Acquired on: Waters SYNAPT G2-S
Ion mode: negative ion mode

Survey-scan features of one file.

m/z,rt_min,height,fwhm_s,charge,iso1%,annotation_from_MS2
396.111,4.38,9.6e3,17,-,-,
427.197,4.38,7.0e3,17,1,19,
399.128,4.38,2.9e3,45,1,19,
433.206,4.38,2.6e3,25,-,-,
411.202,4.38,2.5e3,28,-,-,
373.149,4.44,5.4e3,15,-,-,
370.132,4.44,3.6e3,15,-,-,
269.150,4.52,4.2e5,13,1,11,
495.222,4.52,4.9e4,13,-,-,
337.137,4.52,2.5e4,17,-,-,C14H22N2NaO6-
145.062,4.52,7.5e3,17,-,-,
243.123,4.52,4.1e3,20,-,-,
449.202,4.52,3.5e3,28,-,-,
405.124,4.52,3.2e3,20,-,-,
389.144,4.52,2.0e3,17,-,-,
399.108,4.52,2.0e3,28,-,-,
345.155,4.57,3.2e6,12,1,15,C16H25O8-
637.294,4.57,4.7e4,25,-,-,
361.149,4.57,1.0e4,13,-,-,
385.186,4.57,3.9e3,65,-,-,
398.127,4.57,3.4e3,17,-,-,
285.134,4.57,3.2e3,24,-,-,
490.077,4.57,3.0e3,40,-,-,
375.164,4.57,1.6e3,17,-,-,
405.176,4.65,1.8e5,21,1,16,
485.165,4.65,1.7e4,17,-,-,
368.080,4.65,5.8e3,20,-,-,
428.161,4.65,4.9e3,13,-,-,
361.186,4.65,4.5e3,28,-,-,
495.145,4.65,3.3e3,28,-,-,
445.206,4.65,2.9e3,17,-,-,
227.129,4.65,1.6e3,28,-,-,
425.144,4.71,1.1e4,25,-,-,
201.022,4.71,1.0e4,20,-,-,
425.181,4.71,1.7e3,25,-,-,
273.044,4.79,1.4e4,12,-,-,
319.191,4.79,9.0e3,28,1,19,
269.139,4.79,7.0e3,15,-,-,
217.018,4.79,5.2e3,25,-,-,
383.153,4.79,4.8e3,20,-,-,
385.148,4.79,4.8e3,15,1,21,
481.129,4.85,1.2e4,12,1,21,
372.112,4.85,6.2e3,25,-,-,
549.117,4.85,5.9e3,12,1,20,
363.166,4.85,3.9e3,20,-,-,
617.105,4.85,2.5e3,12,-,-,
267.124,4.85,2.4e3,12,-,-,
485.072,4.85,1.9e3,20,-,-,
475.112,4.85,1.8e3,15,-,-,
345.155,4.91,1.2e6,12,1,14,C16H25O8-
413.142,4.91,1.0e5,12,1,16,
389.091,4.91,1.5e4,12,-,-,
429.195,4.91,7.6e3,24,-,-,
429.110,4.91,4.4e3,37,-,-,
494.053,4.91,3.0e3,12,-,-,
509.239,4.91,2.0e3,12,-,-,
383.171,4.99,2.2e3,23,-,-,
183.103,4.99,2.1e3,25,-,-,
338.070,5.05,1.1e4,12,-,-,
355.103,5.05,4.6e3,20,-,-,
145.931,5.05,2.8e3,93,-,-,
239.903,5.05,2.4e3,80,1,15,
398.128,5.13,9.7e3,16,1,19,
513.234,5.13,6.8e3,16,1,27,
185.119,5.13,2.0e3,16,-,-,
389.145,5.13,1.6e3,20,-,-,
345.155,5.18,1.8e5,16,1,14,
413.142,5.18,2.3e4,16,1,19,
243.124,5.18,1.5e4,16,-,-,
425.181,5.18,1.0e4,13,1,21,
265.106,5.18,7.9e3,16,-,-,C12H18NaO5-
199.134,5.18,6.9e3,12,-,-,
450.176,5.18,5.1e3,28,-,-,
481.130,5.18,4.8e3,16,-,-,
433.207,5.18,3.9e3,20,-,-,
361.150,5.18,3.3e3,20,-,-,
455.154,5.18,3.2e3,16,1,35,
493.169,5.18,2.0e3,16,-,-,
549.117,5.18,1.8e3,16,-,-,
272.096,5.26,5.3e3,12,-,-,
387.202,5.26,2.4e3,23,-,-,
413.217,5.26,2.3e3,25,-,-,
325.092,5.26,1.9e3,12,-,-,
477.104,5.32,3.3e4,16,1,22,C22H21O12-
499.086,5.32,1.1e4,12,-,-,
396.112,5.32,2.3e3,12,1,40,
447.223,5.38,1.8e3,15,-,-,
342.101,5.46,1.0e4,12,-,-,
285.044,5.46,3.3e3,20,-,-,
112.986,5.46,2.9e3,77,-,-,
235.926,5.46,1.8e3,182,-,-,
274.111,5.52,4.8e3,16,-,-,
174.956,5.52,4.5e3,93,-,-,
405.177,5.52,4.0e3,16,1,25,
199.098,5.52,3.3e3,24,-,-,
273.171,5.52,2.5e3,28,-,-,
383.170,5.52,2.3e3,13,-,-,
270.080,5.52,1.8e3,28,-,-,
473.145,5.60,3.1e4,13,-,-,
185.118,5.60,1.9e3,25,-,-,
439.161,5.65,3.5e5,17,1,18,C21H27O10-
461.143,5.65,7.6e4,17,-,-,
543.281,5.65,5.6e4,17,-,-,
339.108,5.65,9.2e3,24,-,-,
445.190,5.65,4.4e3,20,1,30,
385.169,5.65,4.1e3,25,1,28,
383.134,5.65,3.4e3,20,-,-,
377.182,5.73,8.1e3,15,-,-,
221.079,5.73,5.2e3,24,-,-,
449.202,5.73,4.6e3,12,-,-,
155.108,5.73,3.6e3,15,-,-,
399.164,5.73,3.0e3,33,-,-,
471.185,5.73,1.6e3,15,-,-,
400.143,5.79,1.4e4,25,1,30,
383.170,5.79,1.1e4,17,-,-,
385.186,5.79,6.5e3,37,-,-,
451.159,5.79,2.2e3,17,-,-,
347.171,5.85,3.1e4,12,-,-,
427.160,5.85,1.0e4,24,-,-,
415.158,5.85,5.2e3,15,-,-,
449.143,5.85,3.1e3,32,-,-,
443.174,5.93,1.4e4,17,-,-,
396.112,5.93,5.3e3,17,-,-,
541.265,5.99,4.0e5,17,1,25,
495.223,5.99,2.2e5,12,-,-,
345.155,5.99,3.9e4,17,1,15,
609.252,5.99,3.3e4,24,1,30,
387.166,5.99,1.1e4,32,-,-,
449.202,5.99,4.6e3,17,-,-,
413.143,5.99,4.4e3,25,-,-,
537.233,5.99,3.6e3,25,-,-,
461.202,5.99,2.9e3,24,-,-,
409.147,5.99,2.6e3,22,-,-,
317.124,6.07,2.2e4,17,1,15,
445.207,6.07,1.8e4,22,1,26,
385.111,6.07,1.3e4,20,-,-,
183.103,6.07,8.8e3,25,-,-,
361.150,6.07,6.1e3,25,-,-,
448.161,6.07,3.9e3,17,-,-,
363.202,6.07,2.8e3,25,-,-,
429.138,6.07,2.2e3,22,-,-,
425.143,6.07,1.6e3,17,-,-,
452.192,6.13,3.0e5,17,-,-,
411.202,6.13,1.2e5,17,1,20,
383.153,6.13,5.4e4,12,1,20,
431.228,6.13,4.9e4,17,1,21,
201.113,6.13,3.3e4,17,-,-,
439.161,6.13,1.7e4,13,1,20,
387.202,6.13,1.5e4,17,-,-,
479.190,6.13,1.1e4,20,-,-,
503.192,6.13,1.1e4,20,-,-,
223.095,6.13,8.9e3,17,-,-,
407.192,6.13,6.0e3,17,1,22,
499.215,6.13,4.2e3,17,-,-,
453.174,6.13,2.8e3,34,1,27,
475.218,6.13,2.7e3,25,1,21,
403.161,6.13,2.6e3,25,1,20,
455.154,6.13,1.7e3,24,-,-,
539.250,6.21,1.4e6,12,1,26,
607.237,6.21,4.5e4,20,-,-,
354.101,6.21,2.2e4,16,-,-,
431.192,6.21,2.1e4,16,1,20,
385.168,6.21,1.8e4,17,-,-,
509.239,6.21,3.7e3,16,-,-,
337.093,6.21,3.3e3,16,-,-,
447.224,6.21,2.9e3,29,-,-,
497.238,6.21,2.7e3,25,-,-,
425.181,6.27,3.9e4,17,1,20,
246.075,6.27,1.6e4,29,2,28,
457.190,6.27,7.5e3,29,-,-,
267.123,6.27,6.6e3,20,-,-,
528.289,6.27,5.5e3,37,-,-,
503.249,6.27,4.0e3,29,1,27,
235.095,6.27,3.5e3,12,-,-,
155.107,6.27,2.8e3,29,-,-,
247.075,6.27,2.5e3,29,-,-,
287.149,6.27,1.6e3,58,-,-,
542.268,6.33,1.3e5,12,1,19,
327.145,6.33,4.9e4,16,1,17,
341.124,6.33,2.9e4,17,-,-,C16H21O8-
483.259,6.33,1.6e4,34,-,-,
273.171,6.33,9.9e3,16,-,-,
213.113,6.33,8.4e3,16,-,-,
409.111,6.33,8.4e3,17,-,-,
395.132,6.33,5.5e3,16,-,-,
165.092,6.33,3.5e3,34,-,-,
429.194,6.33,3.0e3,24,-,-,
405.175,6.33,1.7e3,29,-,-,
538.234,6.33,1.6e3,32,-,-,
352.086,6.41,7.1e5,13,-,-,C16H18NO6S-
481.244,6.41,1.5e5,13,1,25,C25H37O9-
462.176,6.41,1.3e5,25,1,22,
511.254,6.41,3.6e4,17,1,28,
549.231,6.41,1.1e4,17,-,-,
530.164,6.41,1.1e4,29,1,28,
507.207,6.41,5.6e3,20,-,-,
445.190,6.41,4.8e3,16,-,-,
271.121,6.41,4.4e3,20,-,-,
579.241,6.41,4.3e3,29,-,-,
469.170,6.41,3.3e3,17,-,-,
286.145,6.41,2.7e3,29,-,-,
359.171,6.41,1.8e3,17,-,-,
339.108,6.41,1.5e3,16,-,-,
343.140,6.47,2.3e5,12,-,-,
525.269,6.47,5.0e4,17,1,28,
411.127,6.47,4.3e4,12,-,-,C17H24NaO10-
175.025,6.47,4.2e4,22,1,6,
366.101,6.47,3.6e4,12,1,18,C17H20NO6S-
167.108,6.47,3.6e4,12,-,-,
113.024,6.47,2.6e4,22,1,6,
527.285,6.47,2.0e4,29,-,-,
183.103,6.47,1.1e4,25,-,-,
477.234,6.47,5.0e3,17,-,-,
269.139,6.47,2.8e3,17,-,-,
377.218,6.47,2.2e3,17,-,-,
595.273,6.47,1.7e3,32,-,-,
433.207,6.55,7.4e4,12,1,19,
479.228,6.55,1.8e4,17,1,25,
429.176,6.55,1.7e4,13,-,-,
455.190,6.55,1.1e4,17,1,21,
474.176,6.55,5.2e3,17,-,-,
417.176,6.55,4.7e3,17,-,-,
427.160,6.55,3.5e3,25,-,-,
225.113,6.55,2.6e3,20,-,-,
373.187,6.55,2.0e3,25,-,-,
547.215,6.55,1.9e3,17,-,-,
162.022,6.55,1.9e3,17,-,-,
403.197,6.55,1.9e3,41,-,-,
385.188,6.55,1.9e3,20,-,-,
325.201,6.55,1.6e3,12,-,-,
509.275,6.61,1.0e5,25,1,26,
411.202,6.61,7.5e4,17,1,22,
429.212,6.61,3.1e4,17,1,25,
523.254,6.61,2.0e4,17,-,-,
389.181,6.61,1.5e4,37,1,20,
443.192,6.61,1.4e4,17,1,22,
464.301,6.61,1.2e4,34,-,-,
505.265,6.61,9.9e3,20,1,31,
479.190,6.61,7.5e3,17,-,-,
413.181,6.61,7.2e3,20,1,24,
369.174,6.61,6.3e3,20,-,-,
365.121,6.61,4.7e3,25,-,-,
231.051,6.61,4.0e3,20,-,-,
497.200,6.61,4.0e3,20,-,-,
507.220,6.61,3.5e3,13,-,-,
314.143,6.61,3.4e3,17,-,-,
331.139,6.61,2.8e3,29,-,-,
484.263,6.61,2.7e3,17,-,-,
368.117,6.61,2.1e3,25,-,-,
415.161,6.61,1.9e3,17,-,-,
379.212,6.61,1.6e3,24,-,-,
299.186,6.61,1.6e3,41,-,-,
329.161,6.69,2.5e4,24,1,15,
565.302,6.69,2.0e4,16,1,32,
319.140,6.69,1.5e4,20,-,-,
441.177,6.69,6.9e3,20,-,-,
459.223,6.69,6.0e3,29,1,27,
467.192,6.69,5.1e3,24,-,-,
270.114,6.69,5.1e3,29,-,-,
375.149,6.69,3.8e3,20,-,-,
363.165,6.69,3.1e3,20,-,-,
416.201,6.69,2.9e3,34,-,-,
581.296,6.69,2.6e3,41,-,-,
397.148,6.69,2.6e3,20,-,-,
483.186,6.69,2.0e3,16,-,-,
461.184,6.69,1.8e3,20,-,-,
464.238,6.69,1.7e3,29,-,-,
526.248,6.75,5.1e4,12,1,31,
528.262,6.75,1.6e4,20,1,40,
461.222,6.75,1.3e4,12,-,-,
427.197,6.75,1.2e4,20,1,23,
583.312,6.75,7.2e3,25,-,-,
227.129,6.75,6.3e3,20,-,-,
532.312,6.75,4.0e3,25,-,-,
437.180,6.75,2.8e3,54,-,-,
249.112,6.75,2.5e3,17,-,-,
405.213,6.75,2.1e3,20,-,-,
495.185,6.75,2.0e3,25,-,-,
435.224,6.81,6.0e4,16,1,19,
457.207,6.81,1.2e4,16,1,22,
280.622,6.81,8.0e3,29,2,31,
333.208,6.81,3.9e3,17,-,-,
271.155,6.81,3.6e3,24,-,-,
169.123,6.81,2.4e3,24,-,-,
331.176,6.89,1.6e6,17,-,-,C16H27O7-
567.317,6.89,4.6e4,13,1,31,
446.291,6.89,3.2e4,17,1,27,
495.223,6.89,2.8e4,17,-,-,
415.197,6.89,1.3e4,29,-,-,
367.140,6.89,7.6e3,20,-,-,
333.156,6.89,4.1e3,20,-,-,
511.217,6.89,3.4e3,17,-,-,
313.166,6.89,3.4e3,17,-,-,
251.128,6.89,3.1e3,29,-,-,
493.243,6.89,2.8e3,17,-,-,
392.117,6.89,2.5e3,13,-,-,
515.285,6.89,2.4e3,20,1,33,
232.059,6.89,2.1e3,32,-,-,
311.168,6.89,2.1e3,61,-,-,
467.210,6.89,1.9e3,24,-,-,
489.197,6.89,1.7e3,29,-,-,
461.239,6.95,4.5e4,17,1,23,
511.291,6.95,3.8e4,12,1,29,
469.226,6.95,2.5e4,22,-,-,
345.155,6.95,1.7e4,22,1,20,
429.176,6.95,1.4e4,13,-,-,
627.374,6.95,1.3e4,17,1,33,
391.197,6.95,1.1e4,20,-,-,
392.204,6.95,1.0e4,24,-,-,
483.221,6.95,8.4e3,20,-,-,
497.274,6.95,7.8e3,17,-,-,
431.228,6.95,3.0e3,25,-,-,
610.359,6.95,2.2e3,17,-,-,
415.216,7.03,1.4e4,29,1,23,
369.155,7.03,1.1e4,13,-,-,
193.035,7.03,1.0e4,17,-,-,
367.158,7.03,8.8e3,32,-,-,
229.144,7.03,6.3e3,17,-,-,
279.125,7.03,4.1e3,20,-,-,
471.224,7.03,2.9e3,34,-,-,
495.259,7.03,2.2e3,37,1,50,
465.249,7.09,9.2e5,12,1,23,
528.263,7.09,1.1e5,13,1,26,C26H42NO8S-
417.213,7.09,6.4e4,17,1,19,
550.245,7.09,1.6e4,13,1,32,
439.196,7.09,7.7e3,25,1,24,
287.611,7.09,4.2e3,20,2,34,
241.145,7.09,3.7e3,24,-,-,
413.142,7.09,3.2e3,24,-,-,
455.228,7.09,3.0e3,17,1,30,
539.286,7.09,2.0e3,12,-,-,
353.199,7.09,1.6e3,36,-,-,
378.102,7.17,7.3e4,17,1,18,C18H20NO6S-
487.254,7.17,8.5e3,15,1,24,
238.077,7.17,4.9e3,33,2,32,
499.291,7.17,3.2e3,15,-,-,
245.067,7.17,2.4e3,32,2,24,
369.174,7.23,4.8e5,17,1,17,
471.242,7.23,1.0e5,17,1,22,
493.224,7.23,8.2e3,37,1,23,
463.255,7.23,4.7e3,34,-,-,
517.300,7.23,3.4e3,17,-,-,
353.233,7.23,2.2e3,44,-,-,
489.270,7.29,6.0e4,15,1,24,
446.291,7.29,5.4e4,15,-,-,
510.253,7.29,4.0e4,15,-,-,
419.228,7.29,2.6e4,15,1,19,
511.254,7.29,2.3e4,15,-,-,
514.278,7.29,8.1e3,15,-,-,
441.211,7.29,5.8e3,15,1,21,
443.228,7.29,3.2e3,15,-,-,
563.284,7.29,3.1e3,29,-,-,
333.192,7.29,2.8e3,15,-,-,
431.229,7.37,8.7e3,17,-,-,
224.062,7.37,7.8e3,37,2,26,
315.181,7.37,5.3e3,25,-,-,
255.160,7.37,2.9e3,17,-,-,
467.264,7.37,2.7e3,17,-,-,
427.215,7.37,2.5e3,20,-,-,
243.159,7.37,1.9e3,17,-,-,
359.171,7.37,1.8e3,17,-,-,
225.061,7.37,1.7e3,24,-,-,
567.317,7.43,2.5e4,13,-,-,
493.280,7.43,1.3e4,17,-,-,
445.244,7.43,3.8e3,49,-,-,
471.259,7.43,2.8e3,17,1,25,
489.214,7.43,2.0e3,24,-,-,
481.244,7.43,1.9e3,17,-,-,
395.207,7.51,2.3e4,20,1,21,
413.218,7.51,2.3e4,17,-,-,
453.212,7.51,5.2e3,17,-,-,
481.205,7.51,3.9e3,24,-,-,
463.194,7.51,3.2e3,20,1,15,
512.268,7.57,2.0e5,13,1,27,C26H43NO7S [M-H]-
535.253,7.57,7.6e3,17,1,20,
255.630,7.57,6.1e3,17,-,-,
491.286,7.57,3.8e3,17,-,-,
602.236,7.57,3.1e3,24,1,26,
393.171,7.76,2.5e3,36,1,35,C19H30NaO5S-
325.183,7.84,5.4e4,36,1,18,C18H29O3S-
493.280,7.84,5.6e3,20,-,-,
279.614,7.84,1.7e3,40,2,23,
397.223,7.90,1.7e4,16,1,24,
293.179,7.90,1.4e4,20,1,14,
411.201,7.90,2.5e3,16,-,-,
288.619,7.98,6.8e3,43,2,33,
441.251,8.04,1.8e3,16,-,-,
447.238,8.12,2.5e3,12,-,-,
449.254,8.37,3.9e4,16,-,-,
233.154,8.59,3.3e3,12,-,-,
265.147,8.59,3.1e3,101,1,17,
299.259,9.11,1.6e4,12,1,19,
367.247,9.11,2.9e3,12,-,-,
311.201,9.25,5.9e3,25,-,-,
339.200,9.39,3.6e4,40,1,23,
407.187,9.45,1.8e3,44,1,23,
116.928,9.53,3.1e4,170,-,-,
194.906,9.53,1.9e3,170,-,-,
216.853,9.53,1.9e3,45,-,-,
271.227,9.59,2.7e3,20,-,-,
